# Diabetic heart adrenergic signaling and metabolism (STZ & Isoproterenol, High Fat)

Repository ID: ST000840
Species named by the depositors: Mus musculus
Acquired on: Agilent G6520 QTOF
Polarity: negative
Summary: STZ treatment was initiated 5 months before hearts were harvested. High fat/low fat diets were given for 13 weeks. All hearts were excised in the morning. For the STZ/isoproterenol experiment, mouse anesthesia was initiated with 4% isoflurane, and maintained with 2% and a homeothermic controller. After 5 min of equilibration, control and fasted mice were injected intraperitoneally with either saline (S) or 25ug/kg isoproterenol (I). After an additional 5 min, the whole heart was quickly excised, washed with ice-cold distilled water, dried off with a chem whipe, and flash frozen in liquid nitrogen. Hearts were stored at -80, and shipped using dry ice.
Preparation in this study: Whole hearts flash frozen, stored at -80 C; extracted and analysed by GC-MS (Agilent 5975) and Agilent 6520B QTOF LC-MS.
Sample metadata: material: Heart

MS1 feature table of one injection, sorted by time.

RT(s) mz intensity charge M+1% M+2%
1645 529.289 8.1e2 - - -
1645 380.906 8.0e2 - - -
1645 479.304 7.5e2 - - -
1646 353.203 8.4e2 - - -
1646 318.148 8.3e2 - - -
1646 335.194 8.2e2 - - -
1646 446.262 7.7e2 - - -
1647 463.286 1.2e3 - - -
1647 330.923 1.0e3 - - -
1647 312.168 8.9e2 - - -
1648 335.189 8.5e2 - - -
1648 440.875 7.6e2 - - -
1649 390.261 1.0e3 - - -
1649 701.379 6.9e2 - - -
1650 434.295 1.4e3 - - -
1650 338.898 9.2e2 - - -
1650 275.223 7.3e2 - - -
1651 350.863 9.1e2 - - -
1651 136.896 8.5e2 - - -
1651 479.300 7.8e2 - - -
1652 588.961 7.9e2 - - -
1652 159.847 6.8e2 - - -
1653 345.091 8.2e2 - - -
1654 367.239 1.3e3 - - -
1654 311.912 8.9e2 - - -
1654 136.892 8.6e2 - - -
1654 281.251 7.5e2 - - -
1655 349.207 1.2e3 - - -
1655 617.347 9.2e2 - - -
1655 293.891 7.5e2 - - -
1655 444.140 7.2e2 - - -
1656 715.188 1.1e3 1 56 -
1657 418.251 7.2e2 - - -
1657 481.177 7.1e2 - - -
1658 517.283 8.7e2 - - -
1659 157.124 7.6e2 - - -
1660 271.104 1.3e3 - - -
1660 404.235 7.7e2 - - -
1661 249.042 1.1e3 - - -
1661 156.950 1.1e3 - - -
1662 233.045 1.5e3 - - -
1662 285.102 1.3e3 - - -
1662 381.234 1.0e3 - - -
1663 435.286 1.0e3 - - -
1663 290.908 8.4e2 - - -
1663 345.085 7.7e2 - - -
1664 297.826 8.5e2 - - -
1664 284.269 7.5e2 - - -
1665 274.884 1.4e3 - - -
1665 280.905 7.0e2 - - -
1666 318.152 9.7e2 - - -
1666 340.202 7.7e2 - - -
1666 479.291 7.2e2 - - -
1666 699.376 7.1e2 - - -
1667 338.899 9.3e2 - - -
1667 513.303 8.2e2 - - -
1667 425.258 7.8e2 - - -
1668 256.238 1.5e3 - - -
1668 673.364 1.1e3 - - -
1668 136.896 8.3e2 - - -
1668 280.988 8.1e2 - - -
1668 334.149 7.4e2 - - -
1669 515.282 1.0e3 - - -
1669 617.350 8.1e2 - - -
1669 462.278 6.9e2 - - -
1670 416.269 1.1e3 - - -
1671 351.225 1.5e3 - - -
1671 314.911 1.1e3 - - -
1671 349.204 6.9e2 - - -
1672 501.267 1.1e3 - - -
1672 432.267 1.0e3 - - -
1672 195.033 7.4e2 - - -
1673 136.892 9.4e2 - - -
1673 192.072 8.7e2 - - -
1673 444.974 8.5e2 - - -
1673 517.272 7.7e2 - - -
1674 434.294 1.1e3 - - -
1674 311.912 6.8e2 - - -
1675 395.249 1.1e3 - - -
1675 435.280 9.3e2 - - -
1675 984.994 8.7e2 - - -
1675 660.198 8.6e2 - - -
1675 479.307 7.8e2 - - -
1675 553.200 7.7e2 - - -
1675 311.907 6.8e2 - - -
1676 174.061 1.4e3 - - -
1676 607.372 7.8e2 - - -
1676 132.870 7.1e2 - - -
1677 589.175 9.3e2 - - -
1678 699.383 6.8e2 - - -
1679 273.887 1.2e3 - - -
1679 577.140 9.0e2 - - -
1680 350.859 7.9e2 - - -
1680 212.084 7.1e2 - - -
1681 321.204 7.6e2 - - -
1681 366.891 6.9e2 - - -
1682 330.925 1.3e3 - - -
1682 155.948 1.1e3 - - -
1682 673.369 8.2e2 - - -
1682 269.248 7.4e2 - - -
1683 673.361 9.4e2 - - -
1683 463.279 9.2e2 - - -
1683 380.902 8.1e2 - - -
1683 695.177 7.3e2 - - -
1683 390.250 7.2e2 - - -
1684 369.244 1.1e3 - - -
1684 202.057 7.7e2 - - -
1686 227.203 1.1e3 - - -
1687 579.140 8.2e2 - - -
1687 603.963 7.8e2 - - -
1688 155.949 1.1e3 - - -
1688 316.885 8.9e2 - - -
1689 459.298 8.1e2 - - -
1690 174.960 1.1e3 - - -
1690 159.847 1.0e3 - - -
1690 448.270 7.8e2 - - -
1690 380.908 7.5e2 - - -
1690 466.140 7.4e2 - - -
1691 447.272 1.3e3 - - -
1691 589.174 1.1e3 - - -
1691 248.976 1.0e3 - - -
1691 474.843 6.9e2 - - -
1692 434.295 8.8e2 - - -
1692 345.090 7.6e2 - - -
1692 304.171 7.2e2 - - -
1692 444.978 7.0e2 - - -
1692 404.237 7.0e2 - - -
1693 249.040 1.2e3 - - -
1693 260.925 8.6e2 - - -
1693 515.289 7.8e2 - - -
1694 361.193 9.6e2 - - -
1694 311.910 9.4e2 - - -
1695 260.922 1.2e3 - - -
1696 337.902 1.2e3 - - -
1696 241.220 8.3e2 - - -
1696 111.003 7.9e2 - - -
1697 318.152 7.4e2 - - -
1698 393.289 8.2e2 - - -
1698 338.896 8.0e2 - - -
1699 369.243 1.2e3 - - -
1699 350.862 9.6e2 - - -
1699 697.178 7.4e2 1 62 -
1701 248.978 1.2e3 - - -
1701 318.885 8.9e2 - - -
1701 321.207 6.9e2 - - -
1702 274.883 1.3e3 - - -
1702 390.297 1.2e3 - - -
1702 339.037 8.0e2 - - -
1702 209.071 7.9e2 - - -
1702 253.023 7.6e2 - - -
1702 480.970 7.2e2 - - -
1702 298.914 7.0e2 - - -
1704 432.265 1.2e3 - - -
1704 488.275 7.2e2 - - -
1704 415.251 7.0e2 - - -
1705 636.351 8.3e2 - - -
1705 291.102 7.7e2 - - -
1705 171.140 7.6e2 - - -
1705 380.909 7.5e2 - - -
1705 466.136 7.3e2 - - -
1707 233.049 1.4e3 - - -
1707 602.238 1.1e3 - - -
1707 369.246 9.4e2 - - -
1707 409.251 8.2e2 - - -
1707 443.245 7.8e2 - - -
1707 235.112 7.0e2 - - -
1708 287.915 1.3e3 - - -
1708 314.910 1.2e3 - - -
1708 445.235 1.1e3 - - -
1708 369.242 1.0e3 1 36 -
1708 693.973 7.4e2 - - -
1709 161.845 1.1e3 - - -
1709 519.110 9.2e2 - - -
1709 192.072 8.5e2 - - -
1709 195.033 7.9e2 - - -
1709 444.247 7.5e2 - - -
1709 581.368 7.5e2 - - -
1710 330.980 9.1e2 - - -
1710 274.055 7.4e2 - - -
1710 793.320 7.4e2 - - -
1711 132.871 6.8e2 - - -
1712 311.172 8.4e2 - - -
1712 475.304 7.7e2 - - -
1713 519.114 1.0e3 - - -
1713 448.267 7.2e2 - - -
1714 473.285 9.2e2 - - -
1714 603.961 7.9e2 - - -
1715 316.887 8.6e2 - - -
1715 503.283 7.6e2 - - -
1715 230.918 7.6e2 - - -
1716 380.973 1.0e3 - - -
1716 273.884 9.7e2 - - -
1716 489.276 9.0e2 - - -
1717 173.961 1.5e3 - - -
1717 318.152 8.8e2 - - -
1717 449.288 8.2e2 - - -
1717 443.236 8.0e2 - - -
1717 268.905 7.4e2 - - -
1719 177.045 1.2e3 - - -
1720 390.306 1.3e3 - - -
1721 430.977 1.2e3 - - -
1722 261.129 7.0e2 - - -
1723 314.904 1.0e3 - - -
1723 338.900 7.5e2 - - -
1724 695.176 1.1e3 - - -
1724 230.989 7.8e2 - - -
1725 302.931 8.2e2 - - -
1725 171.139 7.1e2 - - -
1725 661.203 7.0e2 - - -
1726 249.038 1.2e3 - - -
1726 316.882 1.0e3 - - -
1726 673.251 6.9e2 - - -
1726 407.160 6.8e2 - - -
1728 157.124 7.3e2 - - -
1729 489.285 1.1e3 - - -
1730 660.203 1.2e3 - - -
1730 332.911 7.0e2 - - -
1731 361.193 8.0e2 - - -
1731 274.052 7.0e2 - - -
1732 280.906 7.2e2 - - -
1732 209.068 6.8e2 - - -
1733 136.894 1.1e3 - - -
1734 318.148 7.9e2 - - -
1735 249.042 1.1e3 - - -
1736 392.293 1.4e3 - - -
1736 241.219 9.0e2 - - -
1736 284.272 7.3e2 - - -
1737 325.186 1.3e3 - - -
1737 380.904 7.2e2 - - -
1738 325.183 9.3e2 - - -
1738 311.171 7.9e2 - - -
1739 330.918 1.3e3 - - -
1739 259.921 1.1e3 - - -
1740 273.885 1.1e3 - - -
1740 473.281 9.1e2 - - -
1740 193.055 7.5e2 - - -
1741 637.211 7.8e2 - - -
1741 517.282 7.1e2 - - -
1742 435.279 7.6e2 - - -
1742 407.157 6.8e2 - - -
1743 396.867 1.2e3 - - -
1743 406.164 1.1e3 - - -
1743 709.228 9.9e2 - - -
1744 335.905 1.1e3 - - -
1744 338.895 8.1e2 - - -
1745 603.964 8.1e2 - - -
1746 161.844 1.2e3 - - -
1746 330.979 1.1e3 - - -
1746 430.972 9.3e2 - - -
1746 141.017 7.0e2 - - -
1747 227.204 1.0e3 - - -
1747 422.234 9.8e2 - - -
1747 830.285 9.8e2 - - -
1747 503.275 7.9e2 - - -
1748 193.057 1.0e3 - - -
1748 318.148 8.7e2 - - -
1749 991.953 8.9e2 - - -
1749 274.057 8.8e2 - - -
1749 155.949 8.4e2 - - -
1749 466.131 7.5e2 - - -
1749 212.084 7.3e2 - - -
1749 444.976 6.9e2 - - -
1750 711.942 8.8e2 - - -
1750 138.942 7.5e2 - - -
1750 269.247 7.0e2 - - -
1751 330.981 1.1e3 - - -
1752 274.881 8.8e2 - - -
1752 966.006 7.6e2 - - -
1752 268.902 6.9e2 - - -
1753 176.898 1.5e3 - - -
1753 487.285 1.1e3 - - -
1753 561.320 7.6e2 - - -
1754 461.278 9.7e2 - - -
1755 227.202 9.1e2 - - -
1756 260.922 1.1e3 - - -
1756 136.892 1.1e3 - - -
1756 489.284 9.5e2 - - -
1756 327.026 9.4e2 - - -
1756 364.889 8.8e2 - - -
1756 256.237 8.7e2 - - -
1757 380.978 1.3e3 - - -
1757 287.912 1.0e3 - - -
1758 832.295 7.3e2 - - -
1759 318.153 8.6e2 - - -
1759 276.935 8.1e2 - - -
1759 443.246 7.5e2 - - -
1759 171.142 7.3e2 - - -
1760 285.097 1.3e3 1 28 -
1760 192.072 8.6e2 - - -
1760 276.932 8.0e2 - - -
1761 448.268 7.1e2 - - -
1762 176.902 1.4e3 - - -
1762 447.275 1.0e3 - - -
1762 480.973 7.8e2 - - -
1763 396.865 1.2e3 - - -
1763 287.914 1.0e3 - - -
1763 350.862 9.2e2 - - -
1763 230.989 7.6e2 - - -
1763 318.884 7.2e2 - - -
1763 444.249 6.8e2 - - -
1764 430.978 1.3e3 - - -
1764 249.041 1.2e3 - - -
1764 364.892 9.6e2 - - -
1764 311.172 9.1e2 - - -
1764 449.288 6.9e2 - - -
1765 171.139 7.4e2 - - -
1765 407.159 7.0e2 - - -
1766 503.274 7.2e2 - - -
1766 138.943 7.1e2 - - -
1767 280.985 8.8e2 - - -
1768 330.980 1.0e3 - - -
1768 832.292 7.5e2 - - -
1768 253.021 7.1e2 - - -
1769 358.882 7.3e2 - - -
1770 959.974 1.3e3 - - -
1770 274.881 8.8e2 - - -
1770 345.092 8.7e2 - - -
1770 132.871 7.4e2 - - -
1770 311.914 7.2e2 - - -
1771 195.912 1.4e3 - - -
1771 174.959 1.2e3 - - -
1771 241.219 9.6e2 - - -
1771 445.237 9.5e2 - - -
1771 416.269 8.9e2 - - -
1771 261.060 7.8e2 - - -
1771 310.904 7.6e2 - - -
1772 209.070 7.9e2 - - -
1772 280.907 7.7e2 - - -
1773 256.242 1.0e3 - - -
1773 380.908 8.8e2 - - -
1774 177.043 1.4e3 - - -
1774 292.896 1.3e3 - - -
1774 293.181 1.2e3 - - -
1775 318.886 7.5e2 - - -
1775 603.958 7.3e2 - - -
1778 327.030 9.8e2 - - -
1778 230.920 8.1e2 - - -
1778 209.935 7.9e2 - - -
1779 959.972 1.3e3 - - -
1781 433.300 1.3e3 - - -
1781 227.203 1.2e3 - - -
1781 253.025 8.7e2 - - -
1781 345.086 7.3e2 - - -
1783 259.923 1.4e3 - - -
1783 310.907 8.3e2 - - -
1783 212.084 8.2e2 - - -
1783 489.274 7.8e2 - - -
1784 174.957 1.3e3 - - -
1784 392.287 9.5e2 1 42 -
1784 561.321 9.0e2 - - -
1784 463.286 6.9e2 - - -
1785 120.039 8.7e2 - - -
1785 293.180 8.2e2 - - -
1785 193.059 8.1e2 - - -
1785 311.913 7.4e2 - - -
1786 202.056 8.4e2 - - -
1787 318.888 7.8e2 - - -
1787 313.911 7.2e2 - - -
1788 161.846 8.1e2 - - -
1788 358.886 8.0e2 - - -
1788 310.902 7.3e2 - - -
1790 274.054 9.6e2 - - -
1790 603.963 8.5e2 - - -
1790 422.229 7.9e2 - - -
1791 447.274 1.0e3 - - -
1791 345.093 9.0e2 - - -
1791 290.065 7.7e2 - - -
1792 214.914 1.2e3 - - -
1792 325.182 9.4e2 - - -
1792 280.984 7.7e2 - - -
1793 330.977 9.5e2 - - -
1794 155.949 1.1e3 - - -
1794 461.278 9.9e2 - - -
1794 314.911 8.5e2 - - -
1795 325.187 9.8e2 - - -
1795 171.140 8.2e2 - - -
1795 302.931 7.2e2 - - -
1795 280.904 7.0e2 - - -
1796 260.922 1.0e3 - - -
1796 422.236 6.9e2 - - -
1798 214.916 1.2e3 - - -
1799 177.042 1.4e3 - - -
1799 832.287 1.0e3 - - -
1799 361.193 7.8e2 - - -
1800 407.275 7.9e2 - - -
1801 230.917 7.8e2 - - -
1802 795.312 1.0e3 - - -
1803 311.170 1.0e3 - - -
1803 316.885 9.7e2 - - -
1804 364.890 9.5e2 - - -
1804 274.056 9.4e2 - - -
1804 291.099 9.2e2 - - -
1805 339.036 7.8e2 - - -
1805 338.898 7.3e2 - - -
1806 327.032 1.1e3 - - -
1806 487.287 8.2e2 - - -
1807 111.002 8.9e2 - - -
1807 209.067 7.2e2 - - -
1808 311.915 9.1e2 - - -
1808 193.057 7.6e2 - - -
